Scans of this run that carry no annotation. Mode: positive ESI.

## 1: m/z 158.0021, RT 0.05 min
55.9344;0.10, 72.9367;0.01, 78.9966;0.06, 88.9678;0.02, 90.9471;0.02, 97.0071;0.22, 106.9914;0.36, 107.9498;0.01, 111.9677;0.03, 125.0019;1.00, 125.9604;0.02, 128.9500;0.11, 129.9782;0.02, 135.9447;0.05, 146.9605;0.10, 148.0178;0.02, 153.9550;0.05, 158.0020;0.02

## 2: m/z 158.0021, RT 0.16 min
55.9344;0.10, 72.9367;0.01, 78.9966;0.07, 88.9679;0.02, 90.9472;0.02, 97.0071;0.22, 106.9913;0.37, 107.9499;0.01, 111.9677;0.03, 125.0019;1.00, 125.9603;0.03, 128.9500;0.11, 129.9782;0.02, 135.9447;0.06, 146.9605;0.10, 148.0177;0.02, 153.9550;0.05, 158.0021;0.02

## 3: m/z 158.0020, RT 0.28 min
55.9344;0.09, 78.9966;0.07, 88.9678;0.02, 90.9472;0.02, 97.0071;0.22, 106.9913;0.39, 107.9498;0.01, 111.9677;0.03, 125.0018;1.00, 125.9604;0.02, 128.9500;0.10, 129.9782;0.02, 135.9447;0.04, 146.9605;0.09, 148.0176;0.02, 153.9550;0.05, 158.0020;0.02

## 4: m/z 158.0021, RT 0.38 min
55.9344;0.08, 78.9966;0.08, 88.9679;0.02, 90.9472;0.01, 97.0071;0.21, 106.9914;0.38, 107.9497;0.01, 111.9677;0.03, 125.0019;1.00, 125.9603;0.02, 128.9501;0.10, 129.9782;0.02, 130.0073;0.01, 135.9447;0.05, 146.9605;0.08, 148.0178;0.02, 153.9551;0.05, 158.0020;0.02

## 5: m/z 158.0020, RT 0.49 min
55.9344;0.09, 72.9367;0.01, 78.9966;0.07, 88.9678;0.02, 90.9471;0.02, 95.0849;0.01, 97.0070;0.22, 106.9913;0.36, 107.9498;0.01, 111.9677;0.03, 125.0018;1.00, 125.9603;0.02, 128.9500;0.10, 129.9782;0.02, 135.9446;0.06, 146.9604;0.09, 148.0176;0.02, 153.9549;0.05, 158.0019;0.02

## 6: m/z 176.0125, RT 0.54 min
78.9965;0.05, 97.0070;0.11, 106.9913;0.47, 125.0018;1.00, 130.0075;0.02, 148.0175;0.04, 152.9965;0.01, 158.0019;0.26, 166.0280;0.03, 176.0123;0.23

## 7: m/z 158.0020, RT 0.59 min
60.9863;0.02, 63.0020;0.04, 78.9966;0.17, 84.9590;0.01, 97.0071;0.17, 106.9914;1.00, 116.9752;0.01, 123.9584;0.02, 125.0019;0.93, 130.0071;0.01, 132.9636;0.02, 141.9692;0.02, 158.0021;0.04

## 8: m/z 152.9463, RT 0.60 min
70.9794;0.13, 84.0109;0.21, 88.9897;0.15, 101.0243;0.02, 102.0214;0.33, 107.0003;0.10, 112.0055;0.24, 120.0317;0.10, 129.0196;0.04, 130.0160;1.00, 137.0941;0.05, 148.0263;0.16

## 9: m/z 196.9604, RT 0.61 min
72.0804;0.01, 80.9474;1.00, 82.9444;0.17, 90.9761;0.39, 137.0681;0.01, 138.0520;0.02, 179.0896;0.02, 196.9607;0.03

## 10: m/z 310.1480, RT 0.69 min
73.0643;0.04, 74.0596;0.16, 87.0436;0.07, 88.0753;0.04, 98.0594;0.06, 99.0435;0.04, 103.0384;0.04, 113.0590;0.04, 116.0698;0.12, 127.0385;0.04, 130.0856;0.26, 131.0696;0.07, 146.0803;0.06, 148.0958;0.07, 158.0802;0.12, 218.1006;0.06, 242.1007;0.04, 260.1113;0.08, 274.1268;0.12, 278.1223;0.09, 292.1369;0.44, 310.1499;1.00

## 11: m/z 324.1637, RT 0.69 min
58.0651;0.17, 59.0603;0.07, 74.0596;0.20, 84.0439;0.09, 85.0280;0.08, 87.0435;0.15, 88.0752;0.15, 98.0594;0.15, 116.0698;0.10, 118.0856;0.11, 130.0855;0.45, 131.0695;0.08, 144.1009;0.14, 146.0803;0.21, 160.0959;0.29, 172.0961;0.07, 204.1224;0.07, 274.1265;0.11, 288.1425;0.12, 292.1375;0.23, 306.1529;0.75, 324.1681;1.00

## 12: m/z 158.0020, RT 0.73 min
58.0651;0.02, 63.0020;0.02, 70.0648;0.01, 78.9966;0.09, 79.0207;0.02, 84.0803;0.01, 84.9592;0.12, 97.0071;0.21, 98.0595;0.05, 102.0544;0.02, 102.9697;0.02, 106.9913;0.49, 112.0750;0.03, 114.0907;0.01, 115.0860;0.01, 116.0893;0.02, 125.0018;1.00, 126.0250;0.01, 135.0308;0.02, 140.0697;0.03, 148.0175;0.02, 158.0018;0.03

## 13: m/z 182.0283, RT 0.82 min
56.9422;0.02, 72.9367;0.09, 80.9446;0.02, 90.9471;0.07, 97.9682;0.03, 113.9630;0.48, 116.9654;0.09, 130.9813;0.11, 131.9735;0.35, 133.0488;0.03, 136.0750;0.03, 137.0450;0.06, 141.9578;0.12, 144.9966;0.08, 148.9762;0.02, 156.9966;0.05, 158.9745;0.02, 159.0123;1.00, 159.9682;0.22, 160.0126;0.02, 164.0694;0.02, 175.0071;0.03

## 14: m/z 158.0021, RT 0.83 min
55.9344;0.01, 63.0019;0.02, 78.9966;0.11, 84.9592;0.04, 97.0070;0.20, 106.9913;0.58, 111.9676;0.01, 125.0018;1.00, 128.9500;0.02, 130.0073;0.01, 148.0176;0.01, 158.0020;0.03

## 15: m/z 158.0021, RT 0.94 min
55.9344;0.03, 60.9863;0.01, 63.0020;0.02, 70.0648;0.01, 78.9966;0.12, 85.0279;0.01, 97.0071;0.20, 98.0595;0.02, 99.0434;0.02, 106.9913;0.61, 111.9678;0.01, 112.0750;0.03, 116.0698;0.01, 125.0018;1.00, 128.9500;0.04, 135.9447;0.02, 140.0698;0.02, 146.9605;0.02, 148.0176;0.01, 158.0019;0.03

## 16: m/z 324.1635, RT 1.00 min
72.0298;0.07, 74.0595;0.21, 84.0439;0.09, 85.0279;0.07, 87.0435;0.16, 95.0486;0.07, 98.0596;0.14, 99.0435;0.07, 112.0747;0.09, 116.0698;0.13, 118.0855;0.09, 130.0856;0.79, 131.0697;0.12, 139.0383;0.07, 146.0802;0.28, 160.0959;0.26, 204.1220;0.10, 256.1164;0.07, 274.1266;0.11, 288.1427;0.18, 292.1372;0.38, 306.1530;1.00

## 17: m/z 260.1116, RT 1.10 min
84.0803;0.20, 122.0594;0.04, 125.0590;0.04, 129.1016;0.05, 130.0855;0.04, 136.0749;0.05, 147.1121;0.04, 152.0698;0.20, 154.0854;0.12, 160.0959;0.09, 164.0692;0.04, 174.0754;0.03, 180.0645;0.04, 182.0803;0.13, 186.0752;0.07, 200.0906;0.08, 210.0751;0.05, 212.0903;0.06, 214.1061;0.33, 224.0903;0.11, 242.0999;0.07, 260.1088;1.00

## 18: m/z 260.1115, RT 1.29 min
72.0804;0.14, 74.0597;0.09, 84.0438;0.09, 114.0541;0.15, 116.0700;0.18, 117.0731;0.10, 128.0698;0.12, 130.0856;0.11, 136.0751;0.10, 152.0698;0.31, 154.0853;0.17, 160.0961;0.19, 182.0802;0.20, 186.0755;0.13, 200.0909;0.17, 200.1275;0.15, 210.0746;0.10, 214.1057;0.48, 224.0905;0.21, 242.0992;0.13, 242.1379;0.16, 260.1078;1.00

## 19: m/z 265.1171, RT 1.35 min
83.0488;0.02, 85.0280;0.02, 111.0435;0.02, 122.0708;0.03, 126.0544;0.04, 128.0696;0.02, 131.0698;0.02, 170.0801;0.02, 177.1019;0.02, 188.0909;0.08, 203.1167;0.02, 205.0974;0.02, 219.1118;0.04, 221.1270;0.02, 229.0965;0.02, 230.0795;0.02, 237.1212;0.02, 247.0720;0.03, 247.1065;0.39, 247.1428;0.02, 248.0889;0.02, 265.1188;1.00

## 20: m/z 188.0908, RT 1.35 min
60.0434;0.41, 69.0324;0.22, 72.0432;0.07, 82.0639;0.08, 83.0487;0.36, 84.0439;0.86, 85.0279;0.48, 86.0595;0.19, 86.0960;0.11, 97.0279;0.12, 100.0751;0.15, 110.0595;0.24, 111.0434;0.64, 114.0543;0.13, 126.0543;0.75, 128.0699;1.00, 129.0540;0.23, 142.1220;0.07, 146.0804;0.24, 156.0646;0.13, 170.0802;0.41, 188.0926;0.80

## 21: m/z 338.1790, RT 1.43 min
58.0652;0.49, 70.0647;0.11, 74.0597;0.41, 85.0280;0.20, 87.0434;0.11, 88.0752;0.31, 98.0596;0.18, 102.0544;0.09, 112.0752;0.15, 118.0856;0.43, 130.0858;0.08, 131.0694;0.15, 142.0857;0.11, 144.1013;0.62, 160.0960;1.00, 270.1328;0.09, 288.1423;0.14, 302.1603;0.13, 306.1541;0.27, 320.1136;0.08, 320.1695;0.90, 321.1068;0.10

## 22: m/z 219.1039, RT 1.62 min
55.0179;0.05, 59.0491;0.14, 69.0332;0.04, 83.0487;0.32, 87.0436;0.05, 97.0643;1.00, 101.0592;0.97, 111.0435;0.06, 115.0384;0.11, 115.0747;0.11, 125.0591;0.89, 126.0542;0.04, 127.0745;0.06, 128.0699;0.09, 129.0539;0.42, 139.0747;0.07, 150.0910;0.04, 157.0852;0.29, 159.0915;0.09, 160.0750;0.04, 170.0800;0.11, 202.0988;0.07

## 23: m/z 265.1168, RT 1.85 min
72.0803;0.02, 87.0436;0.06, 104.9674;0.02, 148.9933;0.01, 166.0522;0.05, 170.0802;0.01, 179.0809;0.04, 201.1017;0.01, 201.1231;0.02, 202.0868;0.01, 203.1171;0.03, 205.0984;0.01, 219.1128;0.05, 220.0960;0.02, 221.1270;0.04, 229.0963;0.06, 230.0800;0.02, 237.1222;0.03, 247.1066;0.20, 247.1408;0.03, 248.0893;0.03, 265.1193;1.00

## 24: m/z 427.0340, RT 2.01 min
140.0699;0.01, 197.0544;0.02, 212.0542;0.03, 212.0778;0.02, 213.0864;0.02, 223.0702;0.02, 223.1061;0.02, 237.0858;0.01, 239.1012;0.02, 241.1169;0.02, 244.0799;0.03, 251.1011;0.01, 253.1169;0.02, 254.0875;0.01, 257.0756;0.02, 269.1119;0.44, 271.1275;0.22, 283.1275;0.02, 285.1066;0.03, 299.1225;0.06, 300.1303;0.03, 427.0340;1.00

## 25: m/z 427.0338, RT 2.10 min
197.0539;0.02, 212.0542;0.03, 212.0775;0.01, 213.0859;0.02, 223.1059;0.02, 226.0694;0.01, 237.0849;0.02, 239.1019;0.02, 241.1177;0.03, 244.0801;0.02, 251.1023;0.02, 253.1173;0.02, 257.0756;0.02, 269.1117;0.48, 271.1273;0.22, 283.1284;0.02, 285.1066;0.04, 299.1221;0.07, 300.1305;0.03, 391.1047;0.02, 409.1160;0.02, 427.0338;1.00

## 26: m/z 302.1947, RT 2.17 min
58.0650;0.01, 62.0599;0.06, 67.0540;0.01, 81.0694;0.06, 84.0804;0.03, 95.0851;0.01, 102.0908;1.00, 123.1161;0.29, 128.1063;0.04, 180.1005;0.01, 184.1686;0.02, 267.0878;0.02, 285.0948;0.02, 302.1969;0.68

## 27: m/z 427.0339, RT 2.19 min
197.0544;0.02, 203.0785;0.01, 209.0912;0.01, 212.0542;0.03, 212.0776;0.01, 213.0858;0.02, 223.0711;0.01, 223.1063;0.02, 239.1017;0.02, 241.1176;0.02, 243.0961;0.01, 244.0799;0.03, 251.1001;0.01, 253.1167;0.02, 257.0750;0.02, 269.1116;0.43, 271.1272;0.19, 283.1275;0.02, 285.1067;0.03, 299.1223;0.06, 300.1301;0.03, 427.0336;1.00

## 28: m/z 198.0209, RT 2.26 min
85.0644;0.01, 112.0752;0.02, 116.0697;0.02, 120.0437;0.02, 122.0227;0.02, 122.0594;0.01, 123.0671;0.02, 124.0750;0.01, 134.0593;0.01, 138.0540;0.01, 138.0904;0.01, 150.0903;0.01, 151.0619;0.10, 152.0691;0.01, 152.1423;0.02, 166.0853;0.80, 180.0104;0.07, 180.0647;0.01, 180.1004;0.02, 180.1371;0.04, 198.0208;1.00

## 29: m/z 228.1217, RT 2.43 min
72.0804;0.12, 80.0490;0.12, 84.0439;0.09, 88.0388;0.18, 95.0850;0.10, 96.0802;0.08, 116.0699;0.07, 118.0856;0.09, 122.0957;0.46, 126.0543;0.17, 127.0747;0.07, 150.0906;0.15, 168.1010;1.00, 168.1371;0.08, 182.0799;0.08, 182.1164;0.08, 183.1120;0.14, 186.1479;0.19, 210.0749;0.15, 210.1107;0.13, 210.1655;0.13, 228.1200;0.96

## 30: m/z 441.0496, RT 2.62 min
211.0698;0.03, 223.1064;0.03, 226.0696;0.03, 227.1011;0.02, 237.0860;0.02, 237.1221;0.02, 239.1006;0.02, 241.1172;0.02, 251.1006;0.02, 253.1171;0.03, 258.0959;0.03, 265.1151;0.02, 267.1318;0.03, 268.1035;0.02, 271.0907;0.03, 283.1272;0.46, 285.1429;0.25, 297.1431;0.02, 299.1221;0.05, 313.1377;0.07, 314.1446;0.02, 441.0493;1.00

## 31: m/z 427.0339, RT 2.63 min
197.0545;0.02, 203.0781;0.01, 209.0918;0.02, 212.0542;0.03, 212.0780;0.02, 213.0865;0.02, 223.1062;0.02, 237.0857;0.02, 239.1017;0.02, 241.1167;0.02, 244.0802;0.03, 251.1013;0.02, 253.1172;0.02, 254.0871;0.01, 257.0758;0.03, 269.1117;0.43, 271.1273;0.21, 283.1273;0.02, 285.1065;0.04, 299.1222;0.08, 300.1297;0.03, 427.0338;1.00

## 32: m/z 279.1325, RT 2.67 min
71.0489;0.01, 124.0753;0.01, 163.0858;0.02, 179.0808;0.02, 190.1216;0.01, 216.1010;0.02, 217.0986;0.01, 217.1324;0.01, 219.1140;0.02, 229.0951;0.01, 233.0798;0.01, 233.1286;0.03, 234.1101;0.02, 235.1428;0.03, 243.1114;0.01, 244.0949;0.01, 247.1067;0.06, 261.0868;0.02, 261.1222;0.28, 261.1587;0.02, 262.1054;0.03, 279.1341;1.00

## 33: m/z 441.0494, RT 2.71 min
168.0648;0.02, 211.0701;0.02, 223.1066;0.03, 226.0694;0.03, 227.1005;0.02, 237.0860;0.02, 239.1017;0.02, 241.1176;0.02, 251.1012;0.02, 253.1174;0.03, 258.0956;0.03, 265.1163;0.02, 267.1321;0.02, 271.0911;0.03, 283.1272;0.43, 285.1429;0.23, 297.1440;0.02, 299.1220;0.04, 313.1375;0.08, 314.1453;0.03, 426.0256;0.01, 441.0493;1.00

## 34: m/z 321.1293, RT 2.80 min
107.0845;0.01, 231.1555;0.03, 241.0251;0.02, 245.1275;0.01, 247.1501;0.02, 257.1165;0.01, 257.1839;0.01, 258.1108;0.01, 259.1457;0.02, 261.0855;0.01, 261.1235;0.02, 271.1065;0.02, 275.0935;0.02, 275.1369;0.02, 277.1549;0.02, 289.0833;0.01, 289.1163;0.16, 303.0931;0.03, 303.1318;0.15, 303.1690;0.02, 304.1165;0.02, 321.1340;1.00

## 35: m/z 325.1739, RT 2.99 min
108.0800;0.07, 124.0751;0.15, 136.0750;1.00, 153.1014;0.78, 155.0694;0.18, 173.0952;0.06, 190.1213;0.07, 218.1164;0.23, 230.1158;0.06, 247.1434;0.09, 250.1425;0.17, 261.1189;0.06, 262.1057;0.06, 278.1373;0.54, 279.1310;0.09, 293.1122;0.09, 293.1484;0.07, 307.1265;0.28, 307.1640;0.16, 308.1121;0.10, 308.1487;0.06, 325.1764;0.81

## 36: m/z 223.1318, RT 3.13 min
59.0491;1.00, 89.0592;0.53, 103.0748;0.38, 107.0698;0.04, 107.0848;0.03, 121.1003;0.03, 135.0796;0.03, 135.1159;0.03, 145.1004;0.03, 147.1008;0.08, 159.1161;0.04, 163.1107;0.40, 177.0880;0.03, 177.1257;0.10, 178.1214;0.06, 187.1106;0.04, 205.0997;0.05, 205.1196;0.19, 206.0800;0.04, 206.1163;0.13, 207.9557;0.04, 223.1293;0.88

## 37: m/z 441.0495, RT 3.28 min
211.0698;0.02, 223.1067;0.03, 226.0698;0.03, 227.1012;0.02, 237.0857;0.02, 239.1010;0.02, 240.0854;0.02, 241.1161;0.02, 251.1016;0.02, 253.1171;0.03, 258.0961;0.02, 265.1158;0.02, 267.1323;0.02, 268.1035;0.02, 271.0915;0.03, 283.1273;0.40, 285.1429;0.24, 297.1433;0.02, 299.1216;0.04, 313.1377;0.08, 314.1450;0.02, 441.0493;1.00

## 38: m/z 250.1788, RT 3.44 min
58.0651;0.03, 91.0537;0.38, 113.0591;0.01, 120.0801;0.07, 122.0960;0.01, 138.0908;0.01, 158.1166;0.18, 162.0897;0.01, 176.1043;0.01, 190.0843;0.01, 190.1206;0.01, 194.0488;0.01, 204.1006;0.02, 204.1369;0.02, 206.1166;0.01, 218.1155;0.01, 218.1525;0.04, 219.1109;0.01, 232.0952;0.05, 232.1310;0.05, 232.1648;0.01, 250.1768;1.00

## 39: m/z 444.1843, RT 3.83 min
86.0958;0.26, 303.1210;0.33, 313.1050;0.23, 317.1008;0.24, 317.1372;0.23, 327.1210;0.23, 331.1158;0.33, 345.1310;0.52, 349.0877;0.27, 349.1262;0.24, 363.1029;0.38, 363.1437;0.65, 370.1742;0.24, 373.1267;0.38, 377.1227;0.24, 381.1104;0.37, 381.1570;0.33, 391.0976;0.25, 391.1379;0.96, 409.1085;0.53, 409.1527;1.00, 427.1672;0.34

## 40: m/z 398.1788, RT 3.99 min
255.1368;0.15, 257.1158;0.20, 271.1304;0.17, 285.1105;0.17, 289.1414;0.17, 299.1259;0.29, 303.1212;0.16, 317.0997;0.18, 317.1364;0.44, 327.1210;0.17, 334.1288;0.14, 335.1104;0.29, 335.1469;0.31, 345.0936;0.20, 345.1308;0.57, 363.1038;0.38, 363.1416;1.00, 366.1150;0.17, 380.1271;0.26, 381.1138;0.32, 381.1523;0.76, 398.1760;0.63

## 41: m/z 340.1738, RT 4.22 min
88.0387;0.23, 95.0850;0.20, 133.0488;0.05, 166.0852;0.15, 208.1179;0.11, 216.1375;0.05, 234.1109;0.05, 250.1274;0.06, 262.1086;0.05, 262.1404;0.07, 280.1524;0.14, 294.1679;0.47, 304.1893;0.10, 305.1000;0.06, 305.1367;0.09, 308.1115;0.07, 322.1272;0.09, 322.1630;0.08, 322.2000;0.14, 323.1105;0.07, 323.1480;0.10, 340.1702;1.00

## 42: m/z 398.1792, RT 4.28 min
257.1154;0.17, 271.1311;0.22, 273.1461;0.15, 285.1100;0.15, 289.1412;0.19, 299.1259;0.32, 303.1208;0.25, 317.1001;0.18, 317.1361;0.46, 321.1323;0.15, 335.1100;0.15, 335.1468;0.46, 345.1305;0.59, 345.1679;0.18, 363.1035;0.31, 363.1412;1.00, 363.1787;0.16, 380.1259;0.18, 380.1722;0.14, 381.1135;0.29, 381.1524;0.80, 398.1846;0.52

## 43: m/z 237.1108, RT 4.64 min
107.0848;0.03, 115.0383;0.05, 116.0416;0.04, 117.0692;0.05, 121.0640;0.05, 131.0848;0.05, 133.0640;0.03, 135.0796;0.04, 149.0952;0.07, 159.0794;0.06, 163.0744;0.16, 163.1106;0.03, 173.0951;0.03, 177.0900;0.37, 187.0741;0.03, 191.1053;0.08, 193.0849;0.04, 193.1190;0.04, 195.1005;0.04, 205.0845;0.21, 219.0996;0.08, 237.1085;1.00

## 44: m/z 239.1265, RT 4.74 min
107.0848;0.16, 109.0641;0.19, 109.1006;0.16, 111.0434;0.22, 113.0590;0.14, 119.0848;0.19, 123.0797;0.16, 133.1004;0.32, 135.0797;0.14, 137.0954;0.22, 147.1158;0.14, 151.1109;0.18, 161.0952;0.44, 165.0900;0.19, 175.1108;0.47, 179.0695;0.22, 179.1056;0.67, 181.0849;0.14, 193.1212;0.47, 203.1055;0.52, 221.1158;1.00, 239.1245;0.65

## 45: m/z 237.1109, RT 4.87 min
95.0486;0.18, 111.0434;0.69, 121.0640;0.31, 123.0796;0.17, 131.0848;0.15, 133.0640;0.13, 135.0797;0.21, 149.0952;0.24, 159.0795;0.23, 161.0587;0.15, 163.0744;0.85, 173.0952;0.12, 177.0546;0.12, 177.0899;1.00, 191.1054;0.33, 193.0849;0.16, 194.0954;0.45, 195.0999;0.35, 205.0843;0.51, 205.1404;0.26, 219.1000;0.32, 237.1088;0.67

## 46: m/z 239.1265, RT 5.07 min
85.0279;0.18, 101.0227;0.34, 107.0485;0.17, 109.0642;0.34, 111.0434;0.62, 119.0848;0.22, 121.1004;0.93, 123.0796;0.31, 133.1004;0.27, 137.0590;0.46, 147.1160;0.22, 151.1109;0.17, 153.0537;0.17, 157.1002;0.29, 161.0951;0.29, 175.1107;0.83, 179.1055;0.60, 193.1212;1.00, 203.1054;0.80, 211.1309;0.16, 221.1158;0.80, 239.1244;0.50

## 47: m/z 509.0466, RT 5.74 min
97.0101;0.05, 107.0486;0.02, 109.0641;0.01, 113.0050;0.02, 121.0641;0.02, 135.0434;0.03, 139.0205;0.03, 150.0668;0.36, 151.0746;0.14, 153.0362;0.01, 175.0738;0.01, 188.0820;0.01, 201.0901;0.01, 207.1001;0.02, 215.1054;0.02, 216.1136;0.02, 258.0681;0.01, 261.9473;0.02, 276.9706;1.00, 300.9702;0.02, 318.9807;0.01, 384.9726;0.01

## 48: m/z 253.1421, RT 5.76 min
107.0849;0.35, 109.0642;0.35, 111.0434;0.27, 119.0848;0.27, 123.0798;0.42, 133.1004;0.29, 147.1161;0.33, 149.0952;0.28, 155.0694;0.71, 161.0952;0.28, 169.1214;0.36, 175.1108;0.79, 179.0696;0.31, 189.1266;0.34, 193.0850;0.61, 193.1213;1.00, 195.1005;0.46, 207.1366;0.41, 217.1211;0.44, 221.1153;0.42, 235.1316;0.72, 253.1391;0.55

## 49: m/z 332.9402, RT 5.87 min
95.0848;0.02, 107.0849;0.02, 109.0643;0.02, 127.0745;0.02, 145.1002;0.02, 149.0953;0.02, 160.1113;0.02, 188.1060;0.03, 199.1111;0.02, 216.1007;0.03, 220.9822;0.11, 222.9802;0.09, 227.1050;0.02, 228.1008;0.03, 258.1107;0.02, 273.1226;0.08, 287.1630;0.02, 289.8982;0.03, 301.1167;0.54, 301.8981;1.00, 315.1577;0.04, 332.9399;0.08

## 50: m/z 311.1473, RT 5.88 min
83.0487;0.16, 97.0643;0.12, 101.0592;0.15, 107.0849;0.09, 109.0642;0.09, 123.0796;0.09, 137.0589;0.10, 173.0950;0.15, 187.1108;0.22, 191.1056;0.19, 201.0900;0.13, 205.1212;0.44, 215.1055;0.24, 219.1003;0.18, 233.1158;0.93, 247.1314;0.15, 251.1254;0.20, 261.1107;0.17, 265.1418;1.00, 279.1209;0.33, 293.1353;0.17, 311.1451;0.53

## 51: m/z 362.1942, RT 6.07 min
91.0538;0.40, 147.0795;0.16, 149.0589;0.21, 153.0902;0.27, 155.0847;0.15, 167.0692;0.22, 181.0851;0.48, 208.0958;0.17, 209.0792;0.21, 213.1107;0.26, 223.0949;0.42, 223.1464;0.22, 251.1417;1.00, 268.1677;0.29, 295.1184;0.20, 299.1627;0.21, 302.1050;0.44, 326.1746;0.22, 344.1175;0.22, 344.1841;0.73, 345.1678;0.30, 362.1979;0.66

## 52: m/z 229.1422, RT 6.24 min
57.0335;0.23, 67.0539;0.25, 79.0538;0.17, 81.0695;0.18, 95.0486;0.20, 95.0850;0.22, 109.1006;0.52, 113.0590;0.52, 119.0850;0.14, 123.1162;0.14, 133.1004;0.41, 137.0953;0.18, 147.1158;0.22, 151.1109;0.79, 165.1266;0.24, 173.0704;0.22, 179.1056;1.00, 193.1215;0.13, 195.1366;0.17, 197.1160;0.17, 198.1839;0.17, 211.1313;0.14

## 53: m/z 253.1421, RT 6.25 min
107.0850;0.33, 109.1006;0.32, 119.0849;0.35, 121.1004;0.31, 123.0797;0.28, 133.1004;0.37, 147.1161;0.29, 155.0694;0.57, 165.0901;0.30, 175.1108;0.61, 179.0694;0.45, 179.1055;0.40, 189.1265;0.35, 193.0850;0.49, 193.1212;0.68, 199.1105;0.29, 203.1054;0.31, 207.1366;0.97, 217.1210;0.51, 221.1158;0.44, 235.1311;1.00, 253.1393;0.89

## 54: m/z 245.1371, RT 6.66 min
79.0538;0.13, 81.0694;0.15, 93.0694;0.24, 95.0850;0.12, 107.0850;0.18, 111.1161;0.13, 119.0848;0.12, 121.1005;0.72, 125.0954;0.16, 135.0798;0.17, 135.1161;0.24, 139.0747;0.31, 139.1110;0.41, 145.1005;0.17, 153.0901;0.49, 163.0744;0.13, 163.1107;0.37, 167.0695;0.16, 181.0850;0.39, 181.1209;0.17, 227.1249;0.25, 245.1354;1.00

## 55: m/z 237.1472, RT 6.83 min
81.0694;0.64, 93.0693;0.47, 95.0485;0.36, 95.0849;0.52, 107.0850;0.43, 109.1006;0.33, 111.0434;0.52, 121.1004;0.47, 133.1004;0.37, 135.0797;0.35, 135.1160;0.46, 149.0953;0.40, 159.1159;0.73, 177.0902;0.68, 177.1263;0.83, 191.1056;0.45, 191.1420;0.66, 195.1004;0.46, 205.1210;0.47, 219.1008;0.40, 219.1364;0.69, 237.1455;1.00

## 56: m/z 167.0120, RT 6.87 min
55.0179;0.01, 81.0694;0.01, 84.9592;1.00, 93.0694;0.02, 102.9697;0.10, 107.0485;0.01, 107.0849;0.03, 111.0434;0.03, 120.9802;0.01, 121.1005;0.02, 125.9855;0.06, 133.0508;0.02, 139.0383;0.02, 143.9960;0.04, 149.0589;0.02, 149.0954;0.01

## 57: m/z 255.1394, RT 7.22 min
83.0598;0.02, 91.0319;0.03, 125.0814;0.01, 198.0797;0.55, 199.0828;1.00

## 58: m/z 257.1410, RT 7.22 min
57.0334;0.02, 75.0257;0.02, 81.0693;0.03, 93.0277;0.03, 93.0360;0.02, 95.0848;0.03, 107.0849;0.02, 109.1006;0.03, 119.0848;0.02, 121.1006;0.04, 123.0798;0.02, 133.1004;0.02, 147.1158;0.02, 161.1316;0.03, 175.1471;0.02, 193.1574;0.02, 200.0752;0.51, 201.0788;0.85, 211.1675;0.06, 221.1518;0.03, 239.1618;0.08, 257.1404;1.00

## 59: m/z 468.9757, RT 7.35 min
81.0694;0.01, 95.0851;0.01, 109.0644;0.01, 168.0043;0.03, 169.0123;0.11, 174.0666;0.24, 175.0745;0.07, 186.0147;0.01, 209.0434;0.01, 233.0429;0.01, 290.2455;0.01, 300.9702;0.01, 324.0601;0.01, 325.0695;0.01, 326.9490;0.02, 327.0473;0.01, 341.0635;0.01, 342.0717;0.01, 468.9757;1.00

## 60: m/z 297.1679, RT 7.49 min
69.0695;0.08, 81.0695;0.08, 95.0850;0.11, 107.0849;0.08, 109.1005;0.08, 123.0433;0.09, 123.0796;0.09, 123.1161;0.08, 145.1004;0.33, 159.1158;0.18, 169.1001;0.57, 187.1107;1.00, 191.1053;0.11, 205.1212;0.16, 215.1055;0.18, 219.1367;0.31, 233.1157;0.33, 237.1453;0.08, 247.1315;0.14, 265.1420;0.21, 279.1580;0.08, 297.1661;0.66

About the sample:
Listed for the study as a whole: environmental samples, Synechococcus
Acquired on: Q Exactive Plus
Preparation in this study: Solid-phase extraction (PPL) of marine DOM; reversed-phase LC-MS/MS, positive mode, Q Exactive Plus.
Material: marine dissolved organic matter mixed with algal extract
Method: positive mode MS2, Q Exactive Plus
Project: DOM Inter-Laboratory-LCMS-2021-Lab030
Keywords: DOM, Interlab study
Accession: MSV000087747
